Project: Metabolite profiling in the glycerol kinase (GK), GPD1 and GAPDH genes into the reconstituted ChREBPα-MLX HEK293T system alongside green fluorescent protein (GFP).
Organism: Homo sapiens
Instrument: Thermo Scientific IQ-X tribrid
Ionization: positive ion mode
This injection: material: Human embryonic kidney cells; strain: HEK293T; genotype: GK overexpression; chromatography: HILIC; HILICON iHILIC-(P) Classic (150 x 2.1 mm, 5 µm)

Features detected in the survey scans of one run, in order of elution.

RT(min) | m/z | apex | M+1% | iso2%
14.69 | 87.092 | 6.4e4 | - | -
14.69 | 119.082 | 5.4e4 | - | -
14.69 | 111.092 | 4.8e4 | - | -
14.69 | 266.866 | 4.1e4 | - | -
14.69 | 126.103 | 4.1e4 | - | -
14.69 | 306.859 | 3.2e4 | - | -
14.69 | 128.118 | 3.0e4 | - | -
14.80 | 250.082 | 3.6e4 | - | -
14.83 | 234.077 | 5.2e4 | - | -
14.83 | 226.905 | 3.2e4 | - | -
14.88 | 128.962 | 4.8e4 | - | -
14.91 | 168.953 | 4.6e4 | - | -
14.93 | 274.904 | 1.4e5 | - | -
14.93 | 848.723 | 6.3e4 | - | -
14.93 | 292.877 | 3.4e4 | - | -
14.96 | 314.903 | 6.6e5 | 3 | 2
14.96 | 296.919 | 5.9e5 | 3 | -
14.96 | 424.865 | 5.5e5 | 7 | 3
14.96 | 402.883 | 5.0e5 | 5 | 3
14.96 | 658.776 | 5.0e5 | 7 | 3
14.96 | 592.804 | 4.5e5 | 6 | 5
14.96 | 636.794 | 4.2e5 | 8 | 5
14.96 | 354.896 | 3.5e5 | - | -
14.96 | 530.830 | 3.3e5 | 6 | -
14.96 | 252.929 | 3.2e5 | - | -
14.96 | 508.847 | 2.7e5 | 5 | -
14.96 | 486.865 | 2.4e5 | 8 | -
14.96 | 614.812 | 2.4e5 | 8 | 3
14.96 | 764.740 | 2.3e5 | 8 | -
14.96 | 420.868 | 2.0e5 | 4 | -
14.96 | 592.830 | 2.0e5 | 9 | -
14.96 | 570.848 | 2.0e5 | 8 | -
14.96 | 804.758 | 1.9e5 | 6 | -
14.96 | 720.776 | 1.9e5 | 8 | -
14.96 | 464.884 | 1.9e5 | - | -
14.96 | 676.812 | 1.7e5 | 8 | -
14.96 | 212.936 | 1.7e5 | - | -
14.96 | 698.795 | 1.6e5 | 11 | -
14.96 | 826.741 | 1.6e5 | 9 | -
14.96 | 250.949 | 1.5e5 | - | -
14.96 | 698.768 | 1.5e5 | 8 | -
14.96 | 742.758 | 1.5e5 | 8 | -
14.96 | 654.830 | 1.5e5 | - | -
14.96 | 316.921 | 1.4e5 | - | -
14.96 | 782.776 | 1.4e5 | 11 | -
14.96 | 954.686 | 1.3e5 | 10 | -
14.96 | 104.992 | 1.3e5 | - | -
14.96 | 906.777 | 1.1e5 | - | -
14.96 | 526.884 | 1.0e5 | - | -
14.96 | 632.848 | 9.6e4 | - | -
14.96 | 548.866 | 9.5e4 | - | -
14.96 | 356.914 | 9.5e4 | - | -
14.96 | 932.704 | 9.4e4 | - | -
14.96 | 822.795 | 8.5e4 | - | -
14.96 | 928.759 | 8.2e4 | - | -
14.96 | 106.972 | 8.1e4 | - | -
14.96 | 716.831 | 7.4e4 | - | -
14.96 | 738.813 | 6.9e4 | - | -
14.96 | 760.795 | 6.4e4 | - | -
14.96 | 800.813 | 6.1e4 | - | -
14.96 | 84.911 | 6.1e4 | - | -
14.96 | 866.733 | 6.1e4 | - | -
14.96 | 422.886 | 6.0e4 | - | -
14.96 | 976.668 | 6.0e4 | - | -
14.96 | 87.977 | 5.9e4 | - | -
14.96 | 910.723 | 5.6e4 | - | -
14.96 | 950.741 | 5.3e4 | - | -
14.96 | 884.795 | 5.1e4 | - | -
14.96 | 870.705 | 5.1e4 | - | -
14.96 | 968.777 | 5.1e4 | - | -
14.96 | 844.777 | 4.8e4 | - | -
14.96 | 462.879 | 4.1e4 | - | -
14.96 | 311.220 | 4.0e4 | - | -
14.96 | 791.795 | 3.7e4 | - | -
14.96 | 656.804 | 3.3e4 | - | -
14.96 | 875.777 | 3.2e4 | - | -
14.96 | 837.731 | 3.2e4 | - | -
14.96 | 709.786 | 3.2e4 | - | -
14.96 | 142.967 | 3.1e4 | - | -
14.98 | 128.948 | 1.2e5 | - | -
14.98 | 358.893 | 8.7e4 | - | -
14.98 | 990.759 | 7.1e4 | - | -
14.98 | 128.946 | 4.4e4 | - | -
15.01 | 234.907 | 6.2e4 | - | -
15.01 | 274.897 | 4.9e4 | - | -
15.04 | 674.750 | 2.1e5 | 8 | 8
15.04 | 652.768 | 1.6e5 | - | -
15.04 | 128.948 | 1.2e5 | - | -
15.04 | 736.750 | 1.0e5 | - | -
15.04 | 780.714 | 9.7e4 | - | -
15.04 | 692.786 | 9.4e4 | - | -
15.04 | 714.769 | 9.2e4 | - | -
15.04 | 820.733 | 8.8e4 | - | -
15.04 | 586.822 | 8.6e4 | - | -
15.04 | 758.732 | 7.4e4 | - | -
15.04 | 798.750 | 6.9e4 | - | -
15.04 | 842.714 | 6.2e4 | - | -
15.04 | 714.741 | 5.4e4 | - | -
15.04 | 922.751 | 4.6e4 | - | -
15.04 | 948.680 | 4.2e4 | - | -
15.04 | 754.787 | 4.1e4 | - | -
15.04 | 732.804 | 3.9e4 | - | -
15.04 | 136.048 | 3.6e4 | - | -
15.04 | 196.120 | 3.3e4 | - | -
15.04 | 938.723 | 3.2e4 | - | -
15.04 | 610.777 | 3.1e4 | - | -
15.06 | 568.786 | 5.3e5 | 7 | 8
15.06 | 502.814 | 5.3e5 | 5 | 9
15.06 | 334.875 | 4.8e5 | 4 | 7
15.06 | 608.778 | 2.9e5 | - | -
15.06 | 418.857 | 2.4e5 | - | -
15.06 | 330.877 | 2.2e5 | - | -
15.06 | 440.839 | 2.0e5 | - | -
15.06 | 436.842 | 1.7e5 | - | -
15.06 | 546.804 | 1.7e5 | - | -
15.06 | 268.903 | 1.5e5 | - | -
15.06 | 630.786 | 1.5e5 | - | -
15.06 | 690.724 | 1.5e5 | - | -
15.06 | 524.822 | 1.4e5 | - | -
15.06 | 624.752 | 1.4e5 | - | -
15.06 | 668.742 | 1.2e5 | - | -
15.06 | 502.839 | 1.2e5 | - | -
15.06 | 480.858 | 1.2e5 | - | -
15.06 | 608.804 | 1.0e5 | - | -
15.06 | 128.949 | 9.4e4 | - | -
15.06 | 670.804 | 9.0e4 | - | -
15.06 | 646.760 | 8.5e4 | - | -
15.06 | 752.724 | 8.4e4 | - | -
15.06 | 796.688 | 7.6e4 | - | -
15.06 | 542.858 | 6.4e4 | - | -
15.06 | 648.822 | 6.4e4 | - | -
15.06 | 564.840 | 6.3e4 | - | -
15.06 | 144.921 | 6.2e4 | - | -
15.06 | 624.778 | 6.2e4 | - | -
15.06 | 730.743 | 5.9e4 | - | -
15.06 | 970.661 | 5.7e4 | - | -
15.06 | 858.688 | 5.4e4 | - | -
15.06 | 708.760 | 5.4e4 | - | -
15.06 | 686.778 | 5.4e4 | - | -
15.06 | 836.707 | 5.2e4 | - | -
15.06 | 774.706 | 5.1e4 | - | -
15.06 | 770.758 | 4.5e4 | - | -
15.06 | 838.769 | 4.1e4 | - | -
15.06 | 814.724 | 4.1e4 | - | -
15.06 | 730.715 | 3.9e4 | - | -
15.06 | 874.662 | 3.4e4 | - | -
15.06 | 854.741 | 3.2e4 | - | -
15.06 | 880.672 | 3.0e4 | - | -
15.09 | 584.760 | 2.7e5 | 7 | 16
15.09 | 812.662 | 4.1e4 | - | -
15.11 | 224.913 | 6.3e5 | - | -
15.11 | 412.823 | 6.2e5 | 3 | 14
15.11 | 478.795 | 4.5e5 | - | -
15.11 | 518.788 | 2.8e5 | - | -
15.11 | 600.734 | 1.9e5 | - | -
15.11 | 312.893 | 1.7e5 | - | -
15.11 | 456.813 | 1.2e5 | - | -
15.11 | 562.778 | 1.0e5 | - | -
15.11 | 706.698 | 9.3e4 | - | -
15.11 | 684.716 | 9.0e4 | - | -
15.11 | 518.813 | 7.8e4 | - | -
15.11 | 496.832 | 7.6e4 | - | -
15.11 | 144.921 | 7.6e4 | - | -
15.11 | 346.852 | 7.5e4 | - | -
15.11 | 640.726 | 7.3e4 | - | -
15.11 | 540.796 | 6.9e4 | - | -
15.11 | 480.794 | 6.7e4 | - | -
15.11 | 662.734 | 6.4e4 | - | -
15.11 | 452.816 | 5.8e4 | - | -
15.11 | 768.699 | 5.3e4 | - | -
15.11 | 702.752 | 5.1e4 | - | -
15.11 | 618.769 | 4.7e4 | - | -
15.11 | 520.786 | 4.7e4 | - | -
15.11 | 602.796 | 4.7e4 | - | -
15.11 | 332.896 | 4.5e4 | - | -
15.11 | 536.760 | 4.5e4 | - | -
15.11 | 602.732 | 4.5e4 | - | -
15.11 | 746.718 | 4.2e4 | - | -
15.11 | 664.796 | 4.2e4 | - | -
15.11 | 724.734 | 4.0e4 | - | -
15.11 | 580.814 | 3.9e4 | - | -
15.11 | 266.923 | 3.8e4 | - | -
15.11 | 226.911 | 3.8e4 | - | -
15.11 | 828.637 | 3.7e4 | - | -
15.11 | 680.769 | 3.5e4 | - | -
15.11 | 790.681 | 3.3e4 | - | -
15.14 | 388.805 | 5.8e5 | 3 | 21
15.14 | 428.797 | 4.6e5 | 5 | 22
15.14 | 494.769 | 3.8e5 | - | -
15.14 | 350.849 | 3.1e5 | - | -
15.14 | 240.887 | 2.6e5 | - | -
15.14 | 510.743 | 2.3e5 | - | -
15.14 | 534.762 | 2.1e5 | - | -
15.14 | 80.954 | 1.6e5 | - | -
15.14 | 616.708 | 1.4e5 | - | -
15.14 | 550.736 | 1.3e5 | - | -
15.14 | 434.831 | 1.2e5 | - | -
15.14 | 228.910 | 1.1e5 | - | -
15.14 | 450.805 | 1.1e5 | - | -
15.14 | 328.867 | 1.0e5 | - | -
